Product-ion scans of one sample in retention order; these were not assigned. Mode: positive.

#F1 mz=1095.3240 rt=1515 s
ProductMz: 309.263, 828.649, 830.670, 841.831, 995.928, 1006.900, 1007.911, 1010.057, 1035.725, 1036.750, 1037.891, 1042.598, 1044.863, 1046.692, 1059.834, 1075.518, 1077.975, 1079.032
Relative: 16, 27, 20, 18, 21, 15, 22, 26, 36, 24, 25, 17, 21, 16, 32, 16, 100, 30

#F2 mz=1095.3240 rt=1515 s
ProductMz: 741.579, 920.336, 950.379, 995.956, 1010.842, 1033.116, 1035.039, 1037.808, 1050.765, 1053.585, 1060.813, 1062.399, 1071.767, 1074.901, 1076.021, 1077.254, 1078.097, 1079.517
Relative: 21, 21, 21, 22, 20, 19, 55, 19, 40, 25, 20, 22, 24, 81, 43, 100, 35, 23

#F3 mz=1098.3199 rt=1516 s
ProductMz: 658.245, 773.289, 877.100, 952.330, 976.595, 1010.158, 1011.132, 1038.104, 1039.051, 1040.001, 1041.080, 1063.025, 1063.901, 1066.855, 1071.055, 1075.038, 1080.135, 1081.119
Relative: 26, 24, 24, 25, 45, 26, 47, 42, 56, 46, 25, 24, 29, 33, 68, 56, 92, 100

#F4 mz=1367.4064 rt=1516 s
ProductMz: 325.011, 341.004, 341.964, 355.110, 356.188, 371.055, 373.063, 429.056, 430.097, 445.056, 445.962, 503.109, 504.208, 1261.227, 1279.968, 1308.308, 1349.415, 1351.278
Relative: 29, 68, 23, 96, 47, 54, 23, 100, 45, 75, 38, 35, 31, 32, 34, 30, 67, 24

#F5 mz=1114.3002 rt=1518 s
ProductMz: 149.045, 221.085, 225.043, 239.095, 267.000, 281.052, 282.051, 285.010, 299.062, 300.062, 341.019, 342.018, 355.071, 356.072, 359.029, 360.030, 400.985, 415.037
Relative: 98, 100, 71, 39, 21, 90, 28, 60, 73, 21, 83, 38, 99, 43, 71, 30, 24, 25

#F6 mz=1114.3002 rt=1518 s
ProductMz: 147.066, 149.045, 207.033, 221.085, 225.043, 239.095, 266.999, 281.052, 285.010, 299.062, 326.967, 341.018, 344.977, 355.071, 359.029, 400.986, 415.037, 429.089
Relative: 13, 62, 15, 77, 58, 27, 19, 73, 42, 61, 10, 77, 16, 100, 65, 20, 27, 20

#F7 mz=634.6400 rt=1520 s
ProductMz: 252.269, 253.272, 254.276, 264.269, 265.272, 266.275, 282.279, 283.283, 284.285, 368.389, 369.392, 616.636, 634.643
Relative: 10, 12, 3, 75, 100, 30, 18, 23, 7, 4, 3, 7, 3

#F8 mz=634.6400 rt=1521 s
ProductMz: 264.331, 265.287, 266.262, 282.294, 283.302, 369.413, 603.671, 604.655, 614.799, 615.782, 616.661
Relative: 39, 46, 17, 5, 5, 4, 7, 14, 3, 51, 100

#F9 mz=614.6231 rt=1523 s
ProductMz: 264.301, 368.418, 597.481, 614.618
Relative: 100, 8, 6, 57

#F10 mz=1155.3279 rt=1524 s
ProductMz: 725.599, 726.678, 883.784, 898.353, 1007.373, 1024.966, 1038.345, 1039.718, 1068.448, 1071.577, 1082.361, 1096.221, 1098.299, 1113.349, 1117.214, 1120.414, 1138.162, 1139.177
Relative: 96, 35, 12, 13, 15, 13, 10, 15, 33, 21, 11, 72, 30, 16, 13, 17, 100, 69

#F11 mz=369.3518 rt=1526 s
ProductMz: 135.119, 147.127, 149.151, 161.163, 175.150, 189.174, 203.209, 215.162, 219.237, 229.208, 233.221, 243.224, 247.276, 257.231, 259.262, 273.266, 287.263, 369.357
Relative: 21, 21, 15, 27, 17, 20, 22, 14, 11, 13, 23, 38, 9, 25, 24, 17, 23, 100

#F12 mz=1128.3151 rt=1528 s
ProductMz: 149.045, 207.032, 221.085, 222.084, 225.044, 239.096, 267.000, 281.052, 282.051, 285.010, 299.063, 341.019, 342.018, 355.071, 356.072, 359.029, 360.029, 415.038
Relative: 69, 18, 100, 22, 66, 26, 18, 82, 21, 42, 62, 63, 27, 91, 36, 61, 25, 20

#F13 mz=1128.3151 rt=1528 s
ProductMz: 147.066, 149.045, 207.033, 221.085, 225.044, 239.095, 267.000, 281.052, 285.010, 299.062, 326.967, 341.018, 344.978, 355.071, 359.029, 400.986, 415.037, 429.090
Relative: 13, 68, 14, 88, 64, 36, 18, 79, 44, 71, 11, 77, 15, 100, 72, 24, 30, 21

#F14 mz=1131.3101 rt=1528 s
ProductMz: 149.045, 221.085, 222.085, 225.043, 239.095, 281.051, 282.052, 285.010, 299.062, 300.063, 341.019, 342.018, 343.017, 355.071, 356.071, 357.069, 359.029, 360.030
Relative: 87, 100, 31, 76, 37, 74, 31, 45, 62, 27, 56, 35, 26, 74, 54, 35, 53, 34

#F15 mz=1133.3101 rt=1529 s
ProductMz: 149.045, 221.085, 222.085, 223.081, 225.044, 281.052, 282.052, 283.049, 299.062, 341.018, 342.019, 343.017, 355.071, 356.071, 357.068, 359.030, 360.030, 361.027
Relative: 89, 100, 41, 44, 74, 64, 37, 44, 45, 47, 37, 45, 62, 48, 65, 43, 37, 44

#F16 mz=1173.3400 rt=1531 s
ProductMz: 251.135, 341.335, 342.104, 632.486, 783.630, 803.292, 824.762, 915.801, 921.194, 923.029, 1057.375, 1078.936, 1126.486, 1130.105, 1135.118, 1137.200, 1140.803, 1158.463
Relative: 39, 28, 54, 30, 100, 34, 47, 26, 60, 26, 51, 78, 48, 47, 29, 28, 25, 67

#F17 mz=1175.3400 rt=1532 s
ProductMz: 281.046, 341.108, 355.030, 356.156, 429.266, 503.269, 504.203, 591.649, 856.889, 909.033, 994.555, 1027.095, 1087.405, 1131.751, 1133.425, 1156.448, 1158.210, 1163.549
Relative: 95, 62, 100, 58, 97, 61, 90, 64, 51, 67, 79, 81, 70, 52, 58, 76, 69, 59

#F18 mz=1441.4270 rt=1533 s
ProductMz: 324.966, 327.054, 341.063, 355.130, 356.021, 371.158, 372.156, 373.089, 428.998, 430.073, 431.096, 445.119, 446.047, 503.178, 504.134, 1335.234, 1354.045, 1423.246
Relative: 22, 36, 55, 100, 38, 79, 44, 32, 98, 43, 43, 98, 35, 40, 26, 29, 59, 61

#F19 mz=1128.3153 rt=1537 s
ProductMz: 149.045, 207.033, 221.085, 222.086, 225.043, 239.095, 281.052, 282.051, 285.010, 299.062, 341.018, 342.019, 355.070, 356.071, 359.029, 360.029, 400.985, 415.039
Relative: 85, 19, 100, 26, 72, 38, 78, 21, 62, 83, 76, 28, 92, 37, 68, 29, 20, 27

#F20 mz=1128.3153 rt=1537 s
ProductMz: 147.066, 149.045, 207.032, 221.085, 225.043, 239.095, 267.000, 281.051, 285.010, 299.062, 341.018, 344.977, 355.070, 359.029, 400.985, 415.037, 418.997, 429.089
Relative: 14, 62, 17, 90, 63, 34, 17, 77, 42, 60, 70, 15, 100, 63, 23, 27, 9, 16

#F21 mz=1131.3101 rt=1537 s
ProductMz: 149.045, 221.085, 222.084, 225.043, 239.095, 281.051, 285.010, 299.062, 300.061, 341.018, 342.018, 343.017, 355.070, 356.071, 357.067, 359.028, 360.029, 361.027
Relative: 79, 100, 33, 67, 34, 66, 47, 53, 28, 61, 35, 28, 69, 47, 42, 47, 23, 25

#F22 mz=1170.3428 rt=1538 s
ProductMz: 662.548, 725.922, 810.591, 894.229, 943.876, 1024.324, 1068.381, 1111.589, 1117.057, 1134.545, 1135.543, 1137.299, 1138.512, 1143.805, 1153.038, 1155.099, 1155.927, 1157.722
Relative: 28, 28, 52, 26, 38, 32, 29, 37, 27, 44, 37, 27, 54, 38, 100, 86, 31, 34

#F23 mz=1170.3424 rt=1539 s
ProductMz: 564.721, 905.920, 937.194, 998.259, 1028.559, 1041.136, 1086.893, 1111.235, 1113.817, 1121.136, 1125.626, 1129.710, 1130.607, 1133.730, 1134.916, 1146.757, 1153.772, 1162.194
Relative: 33, 26, 27, 23, 21, 22, 23, 47, 51, 26, 26, 26, 24, 37, 51, 39, 100, 39

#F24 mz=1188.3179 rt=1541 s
ProductMz: 265.084, 267.006, 281.020, 282.057, 298.998, 325.050, 326.970, 341.021, 342.007, 355.044, 356.127, 358.871, 369.179, 415.088, 429.041, 430.058, 503.099, 504.056
Relative: 5, 8, 46, 16, 14, 16, 5, 32, 15, 70, 30, 8, 5, 7, 100, 54, 46, 29

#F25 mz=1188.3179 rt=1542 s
ProductMz: 266.985, 281.034, 299.074, 324.953, 327.019, 341.009, 355.053, 359.022, 369.079, 415.120, 429.059, 503.084, 1169.619
Relative: 7, 33, 8, 8, 3, 24, 59, 7, 4, 5, 100, 50, 3

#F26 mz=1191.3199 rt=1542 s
ProductMz: 267.022, 281.053, 282.027, 283.089, 341.045, 342.018, 342.977, 355.045, 356.061, 357.134, 429.062, 430.127, 431.059, 432.050, 503.072, 504.074, 505.149, 506.075
Relative: 18, 61, 26, 22, 38, 21, 23, 90, 47, 45, 86, 100, 60, 22, 42, 45, 40, 23

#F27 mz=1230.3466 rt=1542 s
ProductMz: 758.696, 907.788, 933.831, 941.864, 1111.537, 1146.003, 1170.179, 1171.103, 1171.904, 1173.615, 1174.734, 1177.175, 1177.925, 1178.946, 1187.876, 1193.387, 1213.119, 1213.988
Relative: 21, 20, 22, 28, 26, 40, 31, 54, 22, 33, 26, 31, 23, 21, 29, 26, 85, 100

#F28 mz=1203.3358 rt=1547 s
ProductMz: 147.066, 149.045, 221.084, 222.085, 225.043, 239.096, 281.051, 282.051, 285.010, 299.062, 300.061, 341.018, 342.018, 355.070, 356.069, 359.029, 400.984, 415.038
Relative: 20, 85, 100, 20, 60, 35, 87, 25, 47, 62, 22, 85, 28, 75, 28, 60, 23, 22

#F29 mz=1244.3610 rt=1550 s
ProductMz: 494.468, 774.310, 866.446, 914.843, 1035.926, 1054.943, 1152.676, 1181.274, 1191.382, 1193.500, 1194.762, 1218.715, 1221.696, 1228.177, 1229.515
Relative: 13, 39, 55, 21, 99, 76, 54, 100, 28, 78, 43, 60, 68, 50, 26

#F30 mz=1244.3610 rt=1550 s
ProductMz: 606.267, 1039.857, 1159.860, 1170.542, 1190.611, 1192.639, 1193.714, 1198.065, 1226.088, 1228.062, 1230.440, 1232.538
Relative: 59, 23, 41, 59, 75, 55, 28, 100, 47, 39, 22, 82

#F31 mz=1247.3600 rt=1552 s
ProductMz: 281.247, 341.273, 342.105, 609.285, 1011.276, 1085.235, 1159.225, 1188.145, 1189.644, 1195.842, 1200.813, 1209.562, 1221.782, 1224.094, 1229.281, 1229.979, 1233.422, 1240.752
Relative: 35, 36, 29, 21, 31, 100, 47, 32, 44, 37, 68, 93, 51, 84, 54, 61, 80, 91

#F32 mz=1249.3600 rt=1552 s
ProductMz: 341.057, 354.997, 356.196, 504.184, 747.190, 751.385, 973.774, 1096.693, 1161.057, 1187.903, 1190.773, 1200.033, 1209.675, 1212.361, 1213.532, 1230.652, 1231.972, 1234.799
Relative: 29, 34, 75, 37, 34, 29, 26, 30, 35, 24, 34, 44, 35, 29, 94, 40, 100, 32

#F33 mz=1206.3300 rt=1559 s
ProductMz: 281.121, 282.123, 283.164, 341.083, 355.100, 356.118, 357.096, 429.101, 430.090, 431.088, 432.178, 433.214, 503.150, 504.146, 505.169, 506.159, 1188.720, 1189.368
Relative: 35, 27, 22, 25, 63, 42, 37, 84, 62, 100, 36, 19, 39, 34, 71, 19, 24, 37

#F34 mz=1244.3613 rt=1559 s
ProductMz: 736.652, 769.071, 857.484, 873.518, 959.955, 1143.035, 1157.397, 1170.983, 1185.643, 1206.490, 1209.086, 1210.178, 1213.920, 1226.915, 1227.644, 1228.298, 1230.562, 1238.099
Relative: 39, 34, 37, 40, 41, 42, 38, 42, 35, 80, 100, 64, 61, 90, 57, 40, 41, 98

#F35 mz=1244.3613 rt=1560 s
ProductMz: 373.226, 543.986, 878.338, 1037.025, 1057.891, 1141.348, 1155.433, 1185.973, 1199.286, 1206.946, 1207.778, 1208.555, 1212.822, 1217.627, 1226.173, 1227.016, 1228.224, 1234.806
Relative: 29, 29, 30, 55, 40, 30, 35, 45, 27, 55, 36, 30, 60, 29, 100, 44, 27, 28

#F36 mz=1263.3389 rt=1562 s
ProductMz: 266.974, 280.955, 281.966, 325.088, 326.952, 340.979, 342.051, 343.019, 355.044, 356.051, 357.044, 415.145, 429.062, 430.125, 431.132, 503.043, 504.095, 505.181
Relative: 9, 36, 8, 8, 11, 25, 12, 9, 100, 37, 26, 8, 80, 47, 27, 40, 26, 23

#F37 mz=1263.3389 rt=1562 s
ProductMz: 266.931, 281.008, 282.102, 298.975, 325.007, 341.062, 342.041, 355.046, 356.044, 369.078, 415.049, 416.049, 429.007, 430.132, 503.024, 504.116, 577.105, 1245.325
Relative: 8, 33, 15, 9, 17, 29, 12, 99, 42, 8, 8, 7, 100, 53, 46, 28, 9, 7

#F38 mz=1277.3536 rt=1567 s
ProductMz: 149.045, 207.033, 221.085, 225.043, 239.095, 267.000, 281.051, 282.052, 285.010, 299.062, 300.064, 341.018, 342.018, 344.977, 355.070, 356.071, 359.028, 415.036
Relative: 81, 23, 100, 76, 26, 17, 82, 16, 42, 73, 23, 64, 17, 21, 59, 23, 51, 29

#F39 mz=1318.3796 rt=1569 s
ProductMz: 545.918, 812.055, 996.566, 1146.198, 1238.257, 1240.165, 1254.749, 1259.934, 1262.783, 1274.801, 1280.911, 1282.361, 1300.611, 1305.375
Relative: 52, 13, 36, 17, 28, 13, 100, 62, 80, 68, 35, 86, 78, 13

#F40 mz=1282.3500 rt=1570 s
ProductMz: 281.048, 283.133, 355.051, 356.095, 357.078, 358.075, 359.102, 429.070, 430.069, 431.099, 432.122, 433.181, 504.144, 505.118, 506.204, 507.195, 1264.752, 1265.373
Relative: 33, 36, 64, 60, 100, 64, 37, 58, 69, 100, 52, 43, 29, 43, 37, 37, 24, 42

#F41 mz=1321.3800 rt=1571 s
ProductMz: 433.082, 690.916, 903.711, 976.722, 1004.361, 1019.625, 1067.062, 1099.867, 1270.647, 1287.055, 1289.176, 1298.218, 1321.382
Relative: 6, 4, 13, 5, 6, 24, 29, 6, 16, 15, 14, 51, 100

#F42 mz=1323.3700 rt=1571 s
ProductMz: 281.114, 359.017, 429.187, 507.202, 966.812, 1011.549, 1039.548, 1040.229, 1160.938, 1213.897, 1245.627, 1260.800, 1262.861, 1263.547, 1265.435, 1278.811, 1281.902, 1321.811
Relative: 70, 39, 38, 47, 47, 44, 62, 46, 100, 38, 47, 45, 65, 56, 86, 40, 54, 48

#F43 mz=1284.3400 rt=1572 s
ProductMz: 355.133, 356.144, 357.117, 358.127, 359.024, 430.192, 431.107, 432.072, 433.135, 505.254, 506.228, 507.115, 508.137, 1267.151
Relative: 37, 53, 100, 60, 41, 35, 95, 67, 39, 45, 54, 35, 32, 56

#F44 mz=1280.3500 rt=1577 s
ProductMz: 280.985, 341.111, 341.939, 343.008, 355.089, 356.108, 357.051, 358.006, 359.051, 429.115, 430.133, 431.061, 432.103, 503.118, 504.105, 505.142, 1262.745, 1263.468
Relative: 37, 23, 20, 28, 100, 67, 67, 36, 23, 72, 70, 74, 22, 39, 33, 49, 37, 31

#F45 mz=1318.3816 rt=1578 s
ProductMz: 373.120, 551.438, 714.611, 896.801, 898.698, 945.776, 956.646, 970.789, 998.652, 1129.289, 1233.984, 1264.344, 1267.767, 1275.341, 1283.662, 1294.561, 1305.546, 1313.396
Relative: 41, 30, 52, 39, 29, 29, 35, 33, 46, 38, 56, 35, 30, 100, 75, 43, 51, 71

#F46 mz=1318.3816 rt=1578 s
ProductMz: 856.412, 947.797, 997.942, 1204.015, 1218.376, 1256.578, 1258.309, 1260.719, 1261.549, 1264.587, 1265.652, 1270.479, 1282.126, 1300.680, 1303.503, 1307.575, 1310.649, 1316.412
Relative: 30, 44, 41, 61, 51, 34, 27, 100, 42, 59, 44, 30, 33, 47, 36, 41, 40, 60

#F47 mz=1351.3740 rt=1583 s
ProductMz: 147.066, 149.045, 207.033, 221.085, 225.043, 239.096, 267.000, 281.052, 285.010, 299.062, 341.018, 342.018, 344.978, 355.071, 356.070, 359.029, 400.987, 415.037
Relative: 20, 82, 19, 100, 76, 32, 27, 88, 56, 74, 61, 19, 25, 66, 20, 60, 22, 20

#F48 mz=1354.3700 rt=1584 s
ProductMz: 149.045, 221.086, 222.083, 225.044, 227.040, 266.997, 281.051, 282.052, 283.050, 285.010, 299.062, 300.060, 301.062, 341.019, 355.072, 356.073, 357.071, 359.030
Relative: 100, 82, 30, 80, 25, 25, 71, 27, 28, 42, 56, 26, 26, 40, 35, 41, 28, 49

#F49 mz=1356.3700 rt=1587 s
ProductMz: 283.036, 355.044, 356.015, 357.078, 358.026, 359.017, 429.116, 430.102, 431.109, 432.120, 433.114, 503.105, 504.105, 505.084, 506.118, 507.109, 1338.850, 1356.387
Relative: 2, 9, 6, 8, 4, 3, 6, 7, 10, 6, 4, 3, 3, 5, 3, 3, 2, 100

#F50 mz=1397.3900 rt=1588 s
ProductMz: 354.973, 429.220, 503.161, 711.564, 971.039, 1003.092, 1026.841, 1069.627, 1115.117, 1240.950, 1336.553, 1341.632, 1345.110, 1356.002, 1373.484, 1374.652, 1384.315, 1392.380
Relative: 50, 100, 30, 29, 27, 47, 41, 22, 30, 61, 30, 31, 43, 39, 58, 46, 48, 47

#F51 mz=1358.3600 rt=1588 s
ProductMz: 283.130, 355.094, 356.105, 357.059, 358.063, 359.031, 429.214, 430.091, 431.061, 432.076, 433.118, 434.031, 505.176, 506.153, 507.161, 1324.880, 1340.807, 1358.362
Relative: 1, 1, 2, 3, 1, 1, 1, 1, 2, 3, 2, 1, 1, 1, 1, 1, 1, 100

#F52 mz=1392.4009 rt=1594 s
ProductMz: 515.169, 708.568, 833.759, 839.532, 907.652, 981.084, 988.354, 1198.865, 1299.584, 1336.440, 1347.481, 1351.084, 1356.092, 1364.024, 1372.366, 1375.140, 1376.193, 1384.533
Relative: 49, 44, 47, 72, 44, 80, 65, 82, 53, 58, 39, 60, 46, 43, 37, 100, 65, 46

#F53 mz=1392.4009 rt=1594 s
ProductMz: 618.562, 737.519, 741.797, 1025.699, 1244.095, 1307.103, 1318.384, 1332.192, 1337.673, 1341.799, 1347.641, 1349.342, 1351.611, 1357.249, 1374.393, 1375.286, 1375.975, 1381.578
Relative: 49, 82, 37, 42, 72, 75, 36, 76, 48, 78, 41, 39, 35, 54, 57, 100, 52, 38

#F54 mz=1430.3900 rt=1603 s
ProductMz: 113.071, 149.045, 193.768, 213.839, 221.087, 227.042, 256.139, 281.048, 299.065, 341.022, 359.031, 430.673, 509.054, 571.435, 672.696, 814.224, 816.933, 1086.100
Relative: 64, 100, 60, 62, 65, 71, 76, 78, 89, 87, 70, 70, 64, 62, 65, 66, 61, 68

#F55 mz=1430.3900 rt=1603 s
ProductMz: 341.096, 342.101, 343.128, 355.032, 356.148, 357.064, 358.105, 429.132, 430.121, 431.099, 432.045, 433.084, 503.113, 504.135, 505.181, 506.097, 507.013, 1430.374
Relative: 6, 5, 7, 13, 10, 11, 9, 12, 14, 19, 10, 7, 7, 8, 9, 8, 5, 100

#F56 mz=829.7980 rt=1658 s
ProductMz: 91.054, 95.085, 225.220, 272.296, 353.104, 414.813, 414.854, 427.302, 523.472, 570.548, 620.433, 678.069, 755.895
Relative: 3, 6, 7, 8, 4, 4, 3, 4, 38, 100, 4, 4, 4

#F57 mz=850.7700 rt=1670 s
ProductMz: 548.560, 549.579, 550.570, 551.557, 552.560, 553.557, 575.608, 576.575, 577.555, 578.557, 579.564, 604.678, 605.678, 815.846, 833.911
Relative: 3, 8, 17, 40, 73, 75, 24, 86, 100, 10, 10, 4, 7, 4, 16

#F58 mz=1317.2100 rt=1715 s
ProductMz: 431.171, 782.356, 927.808, 962.694, 983.051, 1120.637, 1158.178, 1161.265, 1182.825, 1199.535, 1256.890, 1258.222, 1258.913, 1267.920, 1281.152, 1299.100, 1300.144, 1300.792
Relative: 10, 13, 17, 20, 15, 11, 30, 10, 14, 12, 13, 23, 15, 14, 10, 100, 61, 11

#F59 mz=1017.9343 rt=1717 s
ProductMz: 369.322, 493.441, 565.497, 647.570, 649.596, 729.639, 737.674
Relative: 100, 9, 8, 29, 61, 5, 3

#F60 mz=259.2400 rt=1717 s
ProductMz: 95.101, 109.090, 119.163, 121.114, 123.157, 133.096, 135.109, 147.127, 149.121, 161.149, 163.135, 165.193, 175.169, 177.201, 189.193, 203.202, 217.224, 231.213
Relative: 25, 14, 15, 9, 10, 43, 19, 81, 28, 38, 29, 9, 40, 24, 47, 100, 19, 12

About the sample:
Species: Homo sapiens
Mass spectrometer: LTQ Velos ETD
Method: LC-MS/MS lipidomics, positive mode
Material: blood plasma
Data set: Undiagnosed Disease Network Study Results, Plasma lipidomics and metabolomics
